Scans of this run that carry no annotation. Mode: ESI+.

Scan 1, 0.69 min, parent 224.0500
- VS (70-100%): 141.995 185.985
- S (30-70%): 97.969
- M (10-30%): 139.978 141.959 157.989 183.936
- W (0-10%): 93.067 102.948 113.960 138.969 138.982 140.000 140.961 140.999 142.905 142.995 155.103 162.057 165.059 165.959 181.989 182.975 183.970 183.987 186.993 206.080 208.059

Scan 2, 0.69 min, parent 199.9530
- VS (70-100%): 139.979
- S (30-70%): 157.990
- M (10-30%): 96.960 97.969 98.962 100.931 102.998 112.984 113.967 117.937 137.961 141.959 142.005 162.064 168.077 182.989 183.021
- W (0-10%): 115.944 115.981 128.944 129.078 137.970 140.986 142.910 162.021 181.995 182.035 185.044

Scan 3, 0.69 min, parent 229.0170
- VS (70-100%): 97.972 141.997 142.994
- S (30-70%): 84.958 132.980 140.961 143.005 144.999 145.930 159.972 186.986 187.996 192.982 213.102
- M (10-30%): 100.935 114.951 129.002 143.992 148.001 148.919 149.985 158.072 184.035 188.981 190.993 191.006 191.089 213.014

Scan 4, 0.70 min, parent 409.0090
- VS (70-100%): 180.024 273.995 278.983 308.145 371.025
- S (30-70%): 141.972 141.998 155.987 190.972 195.083 270.949 277.969 282.128 288.012 290.177 292.905 299.978 316.866 321.058 325.138 325.939 335.150 335.174 335.977 349.012 367.095 369.175 392.025

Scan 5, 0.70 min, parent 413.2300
- VS (70-100%): 196.989 337.175 371.047 397.294
- S (30-70%): 109.011 158.971 169.993 183.972 198.991 208.999 229.960 238.042 245.897 251.027 281.007 286.169 291.987 297.201 301.168 315.948 335.158 343.182 351.121 386.365 394.998 395.055 395.364 402.970

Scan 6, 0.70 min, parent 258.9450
- VS (70-100%): 173.969 176.930
- S (30-70%): 173.005 175.955 217.992 220.983
- M (10-30%): 119.022 138.968 163.044 174.008 177.950 179.951 180.957 187.944 194.941 197.866 198.989 199.156 199.991 202.917 213.040 216.996 217.958 221.092 221.983 224.022 234.994 243.035

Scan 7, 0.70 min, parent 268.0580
- VS (70-100%): 136.062
- M (10-30%): 141.994 185.986 225.031
- W (0-10%): 113.960 123.117 135.062 137.063 140.998 182.960 183.994 184.976 185.001 221.064 221.091 226.013 226.876 226.997 228.008 228.978 229.034 229.106 230.866 250.006 251.008 251.021 254.058

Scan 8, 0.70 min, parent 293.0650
- VS (70-100%): 251.012
- M (10-30%): 141.966 165.956 250.007 252.000 252.016 253.011
- W (0-10%): 91.051 151.015 163.043 182.999 210.994 215.060 221.897 227.954 232.968 236.963 249.012 250.035 251.051 252.992 253.974 255.070 256.069 267.057 269.000 276.107 278.054

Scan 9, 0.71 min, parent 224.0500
- VS (70-100%): 141.995
- S (30-70%): 185.986
- M (10-30%): 97.969 141.960 157.989
- W (0-10%): 113.966 139.979 140.000 140.984 141.002 142.906 162.055 178.087 182.963 182.979 183.931 183.992 206.082

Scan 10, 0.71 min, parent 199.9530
- VS (70-100%): 157.989
- S (30-70%): 97.969 181.009
- M (10-30%): 79.053 88.970 96.963 100.927 113.965 116.975 117.934 124.137 125.017 128.950 135.095 135.949 139.029 139.980 141.960 142.908 151.088 158.000 158.963 158.994 159.020 159.967 160.037 160.919 163.104

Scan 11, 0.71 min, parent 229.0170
- VS (70-100%): 143.002 168.064 185.973 213.064
- S (30-70%): 139.979 141.952 141.986 142.989 144.015 147.990 160.006 186.984 188.990 189.934 212.052 213.077
- M (10-30%): 117.939 128.983 140.953 146.976 147.009 148.905 149.988 169.065 170.976 190.970 211.003 213.025

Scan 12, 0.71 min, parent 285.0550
- VS (70-100%): 198.984 268.982
- S (30-70%): 196.949 201.858 224.022 244.975
- M (10-30%): 77.008 87.104 140.983 154.980 169.993 172.938 179.049 185.987 195.145 199.997 200.962 200.998 201.951 205.961 221.013 222.028 226.968 243.021 243.996 245.091 268.004 269.003

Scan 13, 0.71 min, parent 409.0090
- VS (70-100%): 184.017
- S (30-70%): 185.978 282.013 291.042 303.221 307.022 357.819 371.001 393.312 394.213
- M (10-30%): 151.129 167.040 173.129 212.051 216.886 224.973 226.066 229.154 243.214 254.091 283.143 322.102 330.852 335.170 339.228 339.803 370.971 371.279

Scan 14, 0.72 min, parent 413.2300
- VS (70-100%): 397.290
- S (30-70%): 127.053 287.751 301.137 303.121 335.016 396.271
- M (10-30%): 138.055 167.967 215.188 221.085 224.028 227.176 236.012 251.040 266.902 279.881 281.913 285.926 308.894 321.020 326.923 328.004 333.018 341.018 370.067 373.904 395.065

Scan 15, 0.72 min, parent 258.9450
- VS (70-100%): 173.966 176.931 217.958
- S (30-70%): 93.978 95.048 149.989 179.952 197.969 198.984 217.985 220.979 241.071 256.074
- M (10-30%): 101.962 118.095 127.986 130.926 152.980 153.021 170.987 174.000 175.957 176.957 177.931 183.971 197.953 242.043 244.053

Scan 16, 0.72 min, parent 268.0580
- VS (70-100%): 136.062
- S (30-70%): 141.994 185.985
- M (10-30%): 251.010
- W (0-10%): 119.038 131.948 138.990 142.997 146.953 149.136 157.986 166.953 171.117 179.946 180.977 182.974 183.996 223.046 225.032 225.993 226.978 227.038 228.966 230.867 250.005 250.060 252.010 252.027

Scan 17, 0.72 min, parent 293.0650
- VS (70-100%): 251.010
- S (30-70%): 252.012
- M (10-30%): 135.118 207.994 217.857 250.002 251.991 253.012 253.088 255.017
- W (0-10%): 126.983 173.981 181.051 201.055 206.987 208.987 210.053 211.015 225.025 226.981 234.913 250.985 252.048 252.991 253.042 254.077 254.999 270.876

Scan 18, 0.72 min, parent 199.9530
- VS (70-100%): 157.991
- S (30-70%): 97.970 181.010
- M (10-30%): 96.960 98.965 113.966 116.952 117.932 120.976 139.979 141.056 141.956 143.024 182.007 183.930
- W (0-10%): 89.938 106.996 114.950 115.979 133.103 136.952 137.998 138.974 144.083 160.920 181.098 183.019

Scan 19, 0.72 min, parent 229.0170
- VS (70-100%): 142.999
- S (30-70%): 139.983 141.997 167.977 172.988 186.989 188.991 191.002 191.948 195.069 201.042
- M (10-30%): 97.970 113.066 124.008 142.974 146.975 150.995 151.030 171.055 172.028 182.082 186.960 187.110 188.011 197.040 200.991 210.025 212.996

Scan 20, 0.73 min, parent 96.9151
- VS (70-100%): 81.186 87.536 93.376
- S (30-70%): 55.576 57.727 60.670 62.704 63.099 64.287 64.395 64.955 70.356 74.159 80.708 92.366 93.135 94.240

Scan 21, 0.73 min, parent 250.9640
- VS (70-100%): 166.967
- S (30-70%): 165.957 218.068
- M (10-30%): 99.040 140.985 144.067 149.988 150.967 162.086 164.981 166.982 168.945 168.983 169.950 170.001 175.055 193.909 195.909 208.980 209.141 210.974 211.003 211.086 211.992 212.992 223.148 233.087 234.116

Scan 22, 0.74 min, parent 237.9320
- VS (70-100%): 149.987 157.990 181.005 196.987 200.005
- S (30-70%): 70.959 151.981 154.978 156.004 183.933 186.042 192.101 193.100 195.924 195.998 197.045 197.929 198.989 220.056 220.096 221.050
- M (10-30%): 114.907 152.006 154.002 167.916 194.104 200.992 222.071

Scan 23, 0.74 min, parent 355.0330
- VS (70-100%): 316.986
- S (30-70%): 106.964 140.988 155.996 172.992 199.999 207.001 214.989 224.000 238.998 257.933 274.992 280.847 282.048 313.008 313.038 316.010 316.998 338.966 341.017
- M (10-30%): 293.972 296.919 299.935 310.050 311.160 314.880 318.121 338.036

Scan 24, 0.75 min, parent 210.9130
- VS (70-100%): 131.933
- S (30-70%): 102.993 113.939 113.965 131.951 150.982 170.989 183.932 192.063 194.980
- M (10-30%): 72.937 88.073 114.943 114.973 124.009 141.012 141.071 150.969 154.031 169.994 170.016 170.975 172.028 172.959 193.057 193.075 193.993 194.075

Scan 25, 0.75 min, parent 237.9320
- VS (70-100%): 153.996 156.957 173.043 200.001
- S (30-70%): 142.910 149.988 152.961 157.993 181.012 195.915 195.931 196.003 196.952 197.044 197.987 221.044
- M (10-30%): 151.983 154.980 158.992 178.986 180.986 181.984 196.981 197.925 198.996 199.015 200.202 220.098

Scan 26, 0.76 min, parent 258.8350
- VS (70-100%): 176.930 217.957
- S (30-70%): 175.956 179.944 180.131
- M (10-30%): 132.940 133.005 142.994 147.966 173.001 173.970 173.999 179.977 183.091 192.003 194.080 194.940 198.997 202.991 216.986 217.058 219.004 220.972 221.986 222.026 231.980 239.996 244.052

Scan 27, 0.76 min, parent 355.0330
- VS (70-100%): 316.999
- S (30-70%): 151.993 156.992 161.961 163.033 175.058 180.960 186.052 186.966 200.987 201.862 224.970 226.983 236.015 269.026 270.983 272.818 283.020 299.221 313.044 315.013 315.110 315.998 322.053 341.011
- M (10-30%): 171.944 207.990 314.023

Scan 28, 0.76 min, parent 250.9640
- VS (70-100%): 165.960 166.969
- M (10-30%): 149.990 160.994 164.982 166.046 166.941 166.998 167.964 167.982 169.001 182.990 184.956 205.989 206.990 208.966 209.013 210.958 210.984 211.919 211.977 212.001 215.021 235.078
- W (0-10%): 153.981 167.948 168.953 185.973

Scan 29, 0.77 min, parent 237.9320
- VS (70-100%): 154.979 157.993
- S (30-70%): 97.967 127.977 139.976 142.907 150.970 151.998 152.965 152.986 154.997 180.972 192.099 196.948 197.006 197.983 198.980 200.026 222.096 223.083
- M (10-30%): 117.958 136.933 147.050 149.984 182.914 196.006 220.151 222.066

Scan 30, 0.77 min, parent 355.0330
- VS (70-100%): 192.979 200.984 274.915 274.973 314.030
- S (30-70%): 94.046 99.043 112.051 159.944 191.980 212.999 223.982 224.978 230.885 238.982 241.989 266.023 268.994 273.003 274.009 275.002 307.038 315.188 316.992 317.052 324.978 340.236 341.009

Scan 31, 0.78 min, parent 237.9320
- VS (70-100%): 149.989 195.931 220.093
- S (30-70%): 138.986 139.961 148.075 152.959 152.973 153.995 154.982 160.038 181.964 183.935 192.097 197.045 197.977 198.994 200.920
- M (10-30%): 98.059 135.968 142.944 146.058 157.978 171.975 180.064 197.989 199.003 200.003

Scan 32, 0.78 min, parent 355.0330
- VS (70-100%): 266.991 315.023
- S (30-70%): 104.082 178.964 180.975 181.977 183.085 210.061 211.901 224.972 226.069 228.994 240.997 241.995 242.906 249.997 253.965 254.869 270.068 272.891 275.939 278.903 281.022 295.835 317.002 337.055 339.979 341.017

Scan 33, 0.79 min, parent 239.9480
- VS (70-100%): 156.999
- S (30-70%): 69.931 92.019 96.081 98.061 126.939 131.105 138.980 153.987 154.000 154.040 156.963 159.938 180.052 182.007 197.985 198.785 198.962 199.005 199.997 208.133 224.086 228.257

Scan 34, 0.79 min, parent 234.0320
- VS (70-100%): 192.974 206.080
- S (30-70%): 148.981 149.988 153.026 153.956 164.983 178.973 189.160 192.105 192.944 192.991 193.926 194.956 216.067
- M (10-30%): 96.966 120.961 146.057 179.108 188.069 189.045 190.085 193.145 194.981 195.963 202.098 219.136 220.097

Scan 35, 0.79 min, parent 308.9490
- VS (70-100%): 136.062 225.005 256.865
- S (30-70%): 142.975 165.969 181.973 182.992 194.961 194.999 197.001 197.977 199.135 210.880 219.020 219.238 226.971 227.019 229.013 237.915 254.866 263.016 266.011 268.987 269.082 271.000 271.025 271.986 308.950

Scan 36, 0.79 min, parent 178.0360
- VS (70-100%): 98.963
- S (30-70%): 92.965 95.973 96.969 117.058 137.987 139.990 160.079 162.056
- M (10-30%): 93.973 96.961 97.062 97.934 98.976 100.937 106.066 110.963 127.985 134.056 134.069 135.058 137.973 139.958 139.966 140.003 140.985 161.077 162.091

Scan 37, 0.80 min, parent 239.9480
- VS (70-100%): 146.976 156.994 183.937 197.988 202.002
- S (30-70%): 131.084 152.016 153.985 155.998 156.958 157.983 160.988 161.960 173.040 181.006 183.086 194.964 196.072 198.986 199.967 201.953 206.984 214.999 222.070 222.115 224.117 225.073 226.167

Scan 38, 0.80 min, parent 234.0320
- VS (70-100%): 194.951 216.064
- S (30-70%): 122.060 149.989 188.068 191.981 192.128 192.969 192.984 193.974 206.081
- M (10-30%): 132.941 146.978 148.985 149.964 149.979 160.076 169.010 176.065 176.930 179.105 189.062 190.083 190.096 193.922 195.982 197.027 206.124

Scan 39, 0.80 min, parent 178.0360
- VS (70-100%): 98.961
- S (30-70%): 95.974 134.059 137.962 139.966 139.991
- M (10-30%): 85.945 93.976 94.970 96.960 97.965 103.056 109.975 119.058 128.953 131.023 135.115 136.075 137.985 138.057 150.090 153.055 162.050 162.086 163.044 163.088 164.069
- W (0-10%): 137.050

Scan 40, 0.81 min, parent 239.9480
- VS (70-100%): 197.984
- S (30-70%): 104.062 113.980 151.978 153.996 154.978 155.971 168.026 179.062 182.081 198.970 199.042 199.986 204.988 221.099
- M (10-30%): 130.047 138.985 139.975 150.055 156.094 157.987 163.043 179.975 180.025 180.981 183.944 192.988 221.992

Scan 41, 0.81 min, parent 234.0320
- VS (70-100%): 188.071 216.065
- S (30-70%): 108.047 120.046 146.975 148.978 149.985 189.074 190.086 192.974 194.956 206.069 206.083 218.103
- M (10-30%): 131.088 152.953 152.966 175.966 176.926 193.931 193.974 193.999 194.136 196.005 196.973 196.989 219.077 220.160

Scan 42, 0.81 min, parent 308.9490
- VS (70-100%): 254.867
- S (30-70%): 136.060
- M (10-30%): 115.982 149.986 181.882 182.979 197.028 197.994 206.005 206.935 207.022 219.995 225.061 226.954 226.997 227.987 239.003 248.081 251.951 253.933 262.026 266.887 266.982 270.989 280.008 291.039 294.028 295.909

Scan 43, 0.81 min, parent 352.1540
- VS (70-100%): 267.006
- S (30-70%): 126.948 137.028 183.967 223.985 248.092 250.020 250.992 263.013 265.884 265.979 266.906 266.993 268.043 269.090 270.985 289.070 291.042 292.891 293.092 306.028 310.004 311.037 311.885 313.002 314.071 335.033 337.092

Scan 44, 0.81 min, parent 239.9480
- VS (70-100%): 153.996
- S (30-70%): 117.934 125.020 136.990 137.968 156.951 161.966 167.975 170.907 182.973 200.000 200.986 206.087 222.084 225.036
- M (10-30%): 115.955 126.945 130.051 138.981 140.044 140.978 154.983 156.997 162.057 180.068 198.986 220.995 221.065

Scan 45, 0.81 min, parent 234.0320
- VS (70-100%): 216.068
- S (30-70%): 192.976 196.009 218.080
- M (10-30%): 97.968 108.046 132.939 148.983 149.995 150.971 151.983 166.963 175.915 176.917 176.933 179.105 190.087 192.106 193.000 193.101 193.932 195.910 197.012 206.085 206.102 217.951 219.098 220.110

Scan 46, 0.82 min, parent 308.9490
- VS (70-100%): 149.987 182.979 190.979 195.981 225.975 253.071 254.870 264.066 269.015
- S (30-70%): 136.060 155.012 164.872 164.963 197.989 223.008 224.000 228.931 229.014 234.920 249.930 250.009 250.948 263.998 266.080 269.086 288.998 292.999 293.025

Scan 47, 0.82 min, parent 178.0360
- VS (70-100%): 95.975 98.962
- S (30-70%): 96.961 96.971 139.988
- M (10-30%): 93.973 97.972 107.012 108.047 109.967 122.059 128.954 133.064 134.063 135.060 137.026 137.065 137.962 137.969 137.989 138.064 140.973 150.086 159.050 160.043 161.068 162.091 164.067

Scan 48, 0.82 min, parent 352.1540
- VS (70-100%): 310.035 312.988
- S (30-70%): 129.967 145.030 170.975 181.980 187.925 200.981 207.028 210.991 216.865 220.988 259.959 260.825 265.976 268.004 268.972 269.985 270.817 273.045 274.025 291.000 291.078 292.150 292.936 307.989 312.022 313.025

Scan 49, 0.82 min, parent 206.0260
- VS (70-100%): 126.948 188.071
- S (30-70%): 146.968 160.076 164.982 165.958 167.967 179.092 183.010 190.935
- M (10-30%): 83.866 109.056 115.077 126.031 130.016 135.926 138.964 148.075 156.871 158.029 162.093 164.894 166.957 173.094 188.035 190.996 192.062 200.912

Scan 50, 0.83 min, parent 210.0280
- VS (70-100%): 192.066
- S (30-70%): 126.949 164.072 167.972 181.131 192.976
- M (10-30%): 127.956 130.919 131.933 138.063 140.069 152.069 164.101 166.961 167.131 168.979 171.001 171.026 171.071 176.031 181.186 191.097 193.009 193.065 193.099 194.071 194.083 195.074

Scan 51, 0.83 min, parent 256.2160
- VS (70-100%): 176.931 217.956
- S (30-70%): 194.939
- M (10-30%): 130.926 132.940 148.936 173.951 173.965 177.932 197.976 216.961 218.986
- W (0-10%): 125.025 133.000 163.059 170.970 174.937 175.942 195.946 209.999 214.005 215.983 216.985 217.996 218.946 219.060 222.962 241.011

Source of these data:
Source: Lecanicillium psalliotae
Instrument: Xevo TQ MS
Study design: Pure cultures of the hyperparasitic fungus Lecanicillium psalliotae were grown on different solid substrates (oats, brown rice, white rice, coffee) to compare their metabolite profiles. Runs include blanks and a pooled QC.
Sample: strain: H35; medium: coffee
Data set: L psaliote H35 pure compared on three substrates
